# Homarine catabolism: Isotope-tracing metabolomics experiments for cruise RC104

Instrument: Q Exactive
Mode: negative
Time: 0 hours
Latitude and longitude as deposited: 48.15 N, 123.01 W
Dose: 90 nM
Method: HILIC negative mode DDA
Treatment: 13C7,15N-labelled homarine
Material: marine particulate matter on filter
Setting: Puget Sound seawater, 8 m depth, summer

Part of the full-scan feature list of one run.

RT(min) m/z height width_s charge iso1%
0.06 63.991 3.3e4 30 - -
0.13 61.003 1.7e4 52 - -
0.15 169.928 6.3e4 53 - -
0.17 190.894 3.3e4 12 - -
0.21 144.056 3.7e4 12 - -
0.23 174.077 1.6e4 11 - -
0.23 225.089 1.3e4 13 - -
0.23 151.061 1.2e4 13 - -
0.26 84.027 1.8e4 33 - -
0.26 183.067 1.2e4 10 - -
0.26 250.036 1.2e4 16 - -
0.28 135.035 1.5e4 15 - -
0.30 119.035 1.2e4 11 - -
0.33 202.073 1.9e4 10 - -
0.35 61.036 1.7e4 15 - -
0.35 160.014 1.5e4 17 - -
0.37 95.984 1.4e4 82 - -
0.37 61.004 1.2e4 11 - -
0.37 120.019 1.1e4 13 - -
0.39 61.017 7.2e4 11 - -
0.39 265.157 1.7e4 28 - -
0.39 125.899 1.4e4 13 - -
0.39 136.891 1.3e4 29 - -
0.39 101.034 1.2e4 19 - -
0.43 121.028 2.0e4 13 - -
0.46 160.948 1.9e4 33 - -
0.50 124.000 1.8e4 17 - -
0.53 61.017 5.6e4 5 - -
0.53 84.957 1.6e4 37 - -
0.53 89.013 1.2e4 13 - -
0.55 141.000 6.4e4 12 - -
0.55 313.909 1.2e4 10 - -
0.55 474.285 1.1e4 14 - -
0.57 133.051 8.9e4 16 - -
0.57 110.035 7.2e4 16 - -
0.57 97.039 5.9e4 9 - -
0.57 186.078 5.4e4 8 - -
0.57 173.082 4.5e4 10 - -
0.57 134.071 4.1e4 11 - -
0.57 108.019 3.7e4 11 - -
0.57 198.078 2.8e4 8 - -
0.57 172.062 2.6e4 13 - -
0.57 69.008 2.5e4 13 - -
0.57 160.062 2.1e4 22 - -
0.57 200.093 1.8e4 10 - -
0.57 104.024 1.7e4 12 - -
0.57 67.029 1.7e4 6 - -
0.57 92.032 1.5e4 40 - -
0.57 161.046 1.5e4 11 - -
0.57 122.071 1.3e4 13 - -
0.57 185.082 1.3e4 28 - -
0.61 138.030 1.8e4 12 - -
0.61 160.014 1.1e4 25 - -
0.63 215.067 1.1e4 9 - -
0.66 61.018 2.5e4 8 - -
0.66 190.073 1.4e4 13 - -
0.66 117.091 1.2e4 21 - -
0.66 85.039 1.1e4 32 - -
0.68 211.066 1.2e4 9 - -
0.68 312.011 1.1e4 17 - -
0.70 61.115 8.7e4 14 - -
0.70 211.279 4.7e4 39 - -
0.72 158.071 1.2e4 18 - -
0.74 212.131 4.0e4 25 - -
0.76 158.955 1.3e4 50 - -
0.76 145.970 1.2e4 10 - -
0.78 121.028 2.4e4 27 - -
0.78 246.929 2.3e4 87 - -
0.78 61.036 2.1e4 10 - -
0.78 156.942 1.6e4 27 - -
0.78 124.000 1.6e4 27 - -
0.78 212.123 1.3e4 15 - -
0.80 131.035 5.6e4 10 - -
0.80 173.082 4.1e4 8 - -
0.80 108.038 1.6e4 9 - -
0.80 337.330 1.3e4 39 - -
0.85 154.086 5.1e4 57 - -
0.87 166.956 6.0e4 71 - -
0.87 61.026 1.8e4 103 - -
0.87 228.069 1.7e4 21 - -
0.87 61.001 1.7e4 16 - -
0.91 61.036 3.9e4 17 - -
0.91 84.027 1.5e4 23 - -
0.91 212.111 1.2e4 13 - -
0.93 141.000 7.7e4 37 - -
0.93 212.017 3.8e4 37 - -
0.93 182.930 1.5e4 97 - -
1.00 157.051 8.9e4 6 - -
1.00 150.066 8.4e4 17 - -
1.00 175.062 7.9e4 6 - -
1.00 159.067 7.4e4 6 - -
1.00 162.066 7.2e4 6 - -
1.00 177.077 6.7e4 6 - -
1.00 135.066 6.5e4 6 - -
1.00 121.040 5.9e4 6 - -
1.00 186.078 5.8e4 8 - -
1.00 149.046 5.2e4 6 - -
1.00 189.077 5.2e4 6 - -
1.00 90.008 5.1e4 6 - -
1.00 144.056 5.0e4 7 - -
